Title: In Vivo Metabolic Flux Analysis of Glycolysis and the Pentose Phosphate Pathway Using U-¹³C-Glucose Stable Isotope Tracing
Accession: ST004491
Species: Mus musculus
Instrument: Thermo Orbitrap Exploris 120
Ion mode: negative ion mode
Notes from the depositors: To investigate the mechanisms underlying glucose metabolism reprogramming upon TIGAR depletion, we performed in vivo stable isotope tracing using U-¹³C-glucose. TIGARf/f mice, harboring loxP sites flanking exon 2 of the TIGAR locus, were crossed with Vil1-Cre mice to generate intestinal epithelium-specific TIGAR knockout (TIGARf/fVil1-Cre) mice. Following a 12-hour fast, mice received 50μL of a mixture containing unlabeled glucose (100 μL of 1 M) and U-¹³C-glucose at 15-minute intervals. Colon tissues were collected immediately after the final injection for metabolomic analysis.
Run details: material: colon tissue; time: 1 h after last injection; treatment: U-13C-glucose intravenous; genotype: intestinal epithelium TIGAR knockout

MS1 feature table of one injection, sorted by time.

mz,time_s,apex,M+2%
375.0436,258,3.2e5,-
114.0278,258,2.2e5,-
128.0547,259,6.2e5,-
730.1784,259,4.0e5,-
593.0345,259,3.2e5,-
127.0037,259,1.7e6,-
147.0686,259,1.3e6,-
83.0138,259,7.2e5,-
152.9959,259,6.1e5,-
459.0311,259,3.5e5,-
201.0710,259,1.6e6,15
443.0571,259,1.6e6,-
72.9931,259,1.3e6,-
358.0463,259,1.2e6,-
73.0295,259,1.2e6,-
641.0712,259,1.1e6,-
128.0354,259,9.2e5,-
131.0350,259,5.5e5,-
119.0171,259,5.2e5,-
178.0323,259,5.1e5,-
839.0849,259,4.8e5,-
129.0581,259,4.5e5,-
421.0752,259,4.5e5,-
855.0584,259,4.5e5,-
372.0309,259,4.1e5,-
375.0024,259,4.0e5,-
179.0383,259,3.1e5,-
606.8884,259,2.5e5,-
768.0590,259,2.2e5,-
303.2330,259,2.1e5,-
181.0449,260,1.7e6,-
791.0487,260,1.3e6,-
129.0194,260,1.2e6,-
351.0568,260,9.9e5,-
174.0171,260,8.2e5,-
234.9915,260,7.6e5,-
147.0299,260,6.7e5,-
657.0450,260,5.9e5,-
801.0150,260,5.2e5,-
983.0528,260,3.6e5,-
570.0450,260,3.5e5,-
928.1923,260,3.2e5,-
253.0021,260,3.1e5,-
95.0138,260,2.8e5,-
641.0892,260,2.1e5,-
769.0670,260,1.9e6,-
785.0410,260,1.8e6,18
807.0228,260,1.1e6,20
822.9966,260,4.4e5,-
746.1524,260,3.3e5,-
989.0619,260,2.8e5,-
256.2363,260,2.2e5,-
129.0387,260,2.2e5,-
603.0004,260,3.6e5,-
1005.0360,260,3.4e5,-
410.9946,260,2.6e5,-
755.0775,260,2.5e5,-
609.0087,260,2.5e5,-
395.0206,260,7.0e5,-
557.0637,261,2.5e5,-
260.0024,261,2.6e5,-
112.0517,262,1.0e6,-
227.0649,262,7.5e5,14
99.0087,262,5.2e5,-
226.9964,262,5.0e5,-
290.9450,262,2.6e5,-
257.0780,262,2.3e5,-
142.9986,262,1.9e6,-
173.0092,262,1.5e6,-
230.0394,262,7.7e5,14
116.9286,262,6.4e5,-
167.0438,262,3.1e5,-
112.9881,262,2.1e5,-
313.1130,263,1.8e6,-
89.0244,263,1.3e6,-
128.0353,263,6.6e5,-
314.1163,263,6.5e5,-
154.0622,263,5.6e5,-
388.1096,263,4.2e5,-
148.0719,263,4.1e5,-
361.0907,263,7.4e5,37
315.1198,263,5.0e5,-
147.0686,263,1.3e6,-
784.1497,263,9.3e5,-
474.1931,263,4.7e5,25
168.0430,263,2.8e5,-
402.1646,263,1.7e6,-
196.0543,263,7.6e5,-
198.0610,263,6.2e5,-
148.0719,263,5.3e5,-
129.0580,263,2.8e5,-
737.2262,263,2.7e5,-
375.0698,263,2.3e5,-
595.2015,263,2.2e5,-
659.2676,263,2.2e5,-
398.1196,264,7.5e5,-
328.1242,264,3.1e5,-
165.0404,264,1.4e6,-
154.0622,264,9.6e5,-
128.0353,264,7.9e5,-
655.2227,264,7.7e5,-
118.0510,264,6.3e5,-
671.1965,264,4.2e5,-
175.0724,264,3.1e5,-
163.0612,264,2.5e5,-
905.7769,264,2.3e5,-
785.1533,264,3.1e5,-
777.2256,264,2.5e5,-
444.1723,264,2.4e5,-
136.0333,264,2.3e5,-
171.0066,264,9.0e5,-
197.0577,264,5.8e5,-
85.0043,264,5.5e5,-
277.1404,264,5.3e5,-
403.1680,264,4.1e5,-
245.0902,264,4.1e5,-
168.0778,264,3.9e5,-
913.3284,264,3.0e5,-
253.1444,264,2.6e5,-
200.0678,264,2.3e5,-
118.0510,265,9.9e5,-
75.0088,265,9.5e5,-
832.3015,265,5.3e5,14
1027.4037,265,4.6e5,-
292.0722,265,3.4e5,-
199.0644,265,3.2e5,-
648.6740,265,2.5e5,-
457.1675,265,2.2e5,-
209.0302,265,2.1e5,-
113.0357,265,2.1e6,-
89.0244,265,1.6e6,-
146.0652,265,1.4e6,-
168.0431,265,1.3e6,-
78.9590,265,9.9e5,-
152.9958,265,9.9e5,-
171.0064,265,8.1e5,-
203.0866,265,7.8e5,-
147.0299,265,6.5e5,-
209.1547,265,4.3e5,-
78.9582,265,3.6e5,-
177.0405,265,3.1e5,-
520.1227,265,2.8e5,-
348.0870,265,2.8e5,-
197.0221,265,2.4e5,-
202.0788,265,1.4e6,-
154.0622,265,1.0e6,-
428.1091,265,8.3e5,-
912.3252,265,8.0e5,-
299.1015,265,7.9e5,-
319.0912,265,7.8e5,-
257.0431,265,6.2e5,-
499.1827,265,3.3e5,-
92.2587,265,3.0e5,-
133.0143,266,9.8e5,-
92.0345,266,3.5e5,-
928.2989,266,2.9e5,-
656.2262,266,2.2e5,-
302.1010,266,2.1e5,-
191.0197,266,1.1e6,-
305.1355,266,3.8e5,-
141.0169,266,1.9e6,-
114.0197,266,1.8e6,-
74.0247,266,1.6e6,-
95.0251,266,7.3e5,-
770.3010,266,6.5e5,-
102.0561,266,2.9e5,-
70.0298,266,2.9e5,-
178.0721,266,2.6e5,-
806.2777,266,2.6e5,-
902.3541,266,2.2e5,-
388.1490,267,1.7e6,-
852.3042,267,2.8e5,-
299.0972,267,8.4e5,15
361.1381,267,1.7e6,-
165.0405,267,1.7e6,-
105.0387,267,6.0e5,-
189.0128,267,3.3e5,-
191.0673,267,2.4e5,-
259.0129,268,1.1e6,7
272.0864,268,9.4e5,18
187.1088,268,4.6e5,-
230.1146,268,3.5e5,-
213.0493,268,2.8e5,-
115.0037,268,9.0e5,-
142.9986,268,6.9e5,-
186.0384,268,4.9e5,-
307.0671,269,1.1e6,-
216.0238,269,7.4e5,-
446.1516,269,2.9e5,-
87.0087,269,6.9e5,-
196.0285,269,2.1e5,-
116.9286,270,1.1e6,-
189.0129,270,9.2e5,-
99.0088,270,4.6e5,-
134.8947,270,3.8e5,-
230.0394,270,2.4e5,-
194.9058,270,7.0e5,-
141.0169,270,1.5e6,-
191.0197,270,7.1e5,-
154.9474,270,2.7e5,-
146.9660,270,2.6e5,-
129.0194,271,1.5e6,-
89.0244,271,1.1e6,-
145.0619,271,1.4e6,-
115.0037,271,7.8e5,-
116.9286,271,1.5e6,-
278.9814,271,4.9e5,-
404.1046,271,4.0e5,-
99.0088,272,1.7e6,-
173.0931,272,6.7e5,-
177.0404,272,5.9e5,-
159.0298,272,4.9e5,-
198.0610,272,2.9e5,-
117.0193,272,1.7e6,-
158.9391,272,3.8e5,-
85.0295,272,1.9e6,-
166.9751,272,7.5e5,-
377.0856,272,7.5e5,33
284.0988,272,5.5e5,-
408.1624,272,4.1e5,-
148.0616,272,2.4e5,-
473.1624,272,2.0e5,-
236.1053,272,2.0e5,-
90.0188,273,1.6e6,-
112.0517,273,9.6e5,-
199.0013,273,8.0e5,-
95.0251,273,4.7e5,-
78.9189,273,3.3e5,-
241.0942,273,3.2e5,-
281.0044,273,2.5e5,-
299.1363,273,2.1e5,-
298.1296,273,2.1e5,-
105.0387,273,1.2e6,-
78.9590,273,1.1e6,-
296.1082,273,3.4e5,-
172.0526,273,1.3e6,-
114.0197,273,1.2e6,-
216.0361,273,1.1e6,-
185.0762,273,7.2e5,-
221.0860,273,6.5e5,-
72.0091,273,6.4e5,-
223.0927,273,4.8e5,-
298.0239,273,4.3e5,-
486.9988,273,3.7e5,-
341.1089,273,3.6e5,-
121.0417,273,3.3e5,-
106.0418,273,3.3e5,-
484.9986,273,3.0e5,-
282.9578,273,2.8e5,-
606.8898,273,2.5e5,-
526.1078,273,2.4e5,-
295.1050,273,2.1e5,-
238.1561,273,1.9e6,-
220.0827,273,1.9e6,-
178.0721,273,1.2e6,-
217.1194,273,1.1e6,-
293.0983,273,9.2e5,-
317.1289,273,8.6e5,-
171.0492,273,8.6e5,-
98.0611,273,8.3e5,-
120.0384,273,7.3e5,-
128.0353,273,5.7e5,-
173.0559,273,5.5e5,-
222.0895,273,5.5e5,-
265.1479,273,5.3e5,-
294.1016,273,5.2e5,-
169.0118,273,5.1e5,-
225.0993,273,4.5e5,-
390.1017,273,4.2e5,-
253.1445,273,3.8e5,-
160.0615,273,3.6e5,-
103.0037,273,3.3e5,-
70.0298,273,3.1e5,-
100.0679,273,3.0e5,-
123.0484,273,3.0e5,-
401.0754,273,2.7e5,-
128.0547,273,2.7e5,-
393.1116,273,2.6e5,-
483.9995,273,2.4e5,-
547.1686,273,2.2e5,-
100.0404,273,2.2e5,-
122.0451,273,2.2e5,-
83.0138,274,1.9e6,-
73.0295,274,1.2e6,-
97.0295,274,1.2e6,-
327.0868,274,9.0e5,-
244.1303,274,7.9e5,-
323.1461,274,6.8e5,-
113.0244,274,6.5e5,-
341.0296,274,6.2e5,-
306.0766,274,6.1e5,-
305.0231,274,4.7e5,-
143.0350,274,4.5e5,-
80.9168,274,3.5e5,-
166.0543,274,3.1e5,-
105.0194,274,3.1e5,-
109.0408,274,3.1e5,-
120.0316,274,2.9e5,-
134.0472,274,2.7e5,-
275.1743,274,2.5e5,-
148.0720,274,2.4e5,-
126.0032,274,2.1e5,-
230.1510,274,1.9e6,-
201.0710,274,1.6e6,11
367.1053,274,1.6e6,-
127.0513,274,1.2e6,-
118.0510,274,9.8e5,-
173.0091,274,9.2e5,-
146.0652,274,7.7e5,-
237.0915,274,5.0e5,-
168.0778,274,4.8e5,-
221.0123,274,4.6e5,-
72.9931,274,4.5e5,-
117.9287,274,3.8e5,-
140.0118,274,3.5e5,-
253.0565,274,3.3e5,-
258.1096,274,3.3e5,-
226.1028,274,3.2e5,-
183.0694,274,3.0e5,-
184.0728,274,2.7e5,-
193.0353,274,2.6e5,-
95.0138,274,2.3e5,-
107.0139,274,2.2e5,-
75.0088,274,1.7e6,-
222.0619,274,6.2e5,-
366.1089,274,6.0e5,-
152.9959,274,5.9e5,-
223.0200,274,5.7e5,-
225.0616,274,3.8e5,-
81.0346,274,3.5e5,-
387.0261,274,3.3e5,-
226.1196,274,3.1e5,-
523.2257,274,3.1e5,-
197.0577,274,2.9e5,-
234.9758,274,2.7e5,-
156.9908,274,2.7e5,-
187.1088,274,2.5e5,-
417.5712,274,2.3e5,-
217.0030,274,7.5e5,-
209.1547,274,4.9e5,-
293.1757,274,4.4e5,-
321.0492,274,2.8e5,-
146.0823,274,2.4e5,-
262.9550,274,2.3e5,-
201.0255,275,6.3e5,-
130.0227,275,5.3e5,-
116.0717,275,4.2e5,-
229.1193,275,2.2e5,-
145.0143,276,2.4e5,-
141.0172,277,1.5e6,-
134.8947,277,4.1e5,-
146.9660,277,3.2e5,-
172.9579,277,2.6e5,-
194.9058,278,1.1e6,-
134.8947,278,4.5e5,-
85.0043,278,3.7e5,-
154.9474,278,3.8e5,-
180.0598,278,3.6e5,-
146.9660,279,3.1e5,-
87.0087,279,1.5e6,-
75.0088,279,3.8e5,-
145.0619,280,2.1e5,-
88.0404,280,3.0e5,-
264.1089,280,4.3e5,-
321.1304,280,3.7e5,-
104.0353,281,4.3e5,-
215.0328,281,1.8e6,37
161.0456,281,1.5e6,-
101.0244,281,1.1e6,-
165.0405,281,1.0e6,-
154.0622,281,8.3e5,-
180.0595,281,5.7e5,-
75.0088,281,5.3e5,-
131.0462,281,4.0e5,-
74.0248,281,3.9e5,-
117.0194,281,2.7e5,-
178.0721,281,2.4e5,-
134.0472,281,2.1e5,-
118.0510,281,2.0e5,-
359.1195,281,2.0e5,-
145.0619,281,2.6e5,-
83.0138,281,6.6e5,-
278.9814,281,3.7e5,-
119.0350,282,2.0e5,-
194.9058,282,8.2e5,-
161.0456,283,6.6e5,-
141.0171,283,1.5e6,-
89.0244,283,9.1e5,-
146.9660,283,3.4e5,-
116.9286,283,2.0e6,-
174.0884,284,6.9e5,-
154.9474,284,4.3e5,-
194.9059,284,1.6e6,-
542.0696,284,2.3e5,-
116.9286,285,2.0e6,-
131.0826,285,1.3e6,2
174.0884,285,9.0e5,4
256.0915,285,4.1e5,-
259.0660,285,2.3e5,-
154.0622,285,4.1e5,-
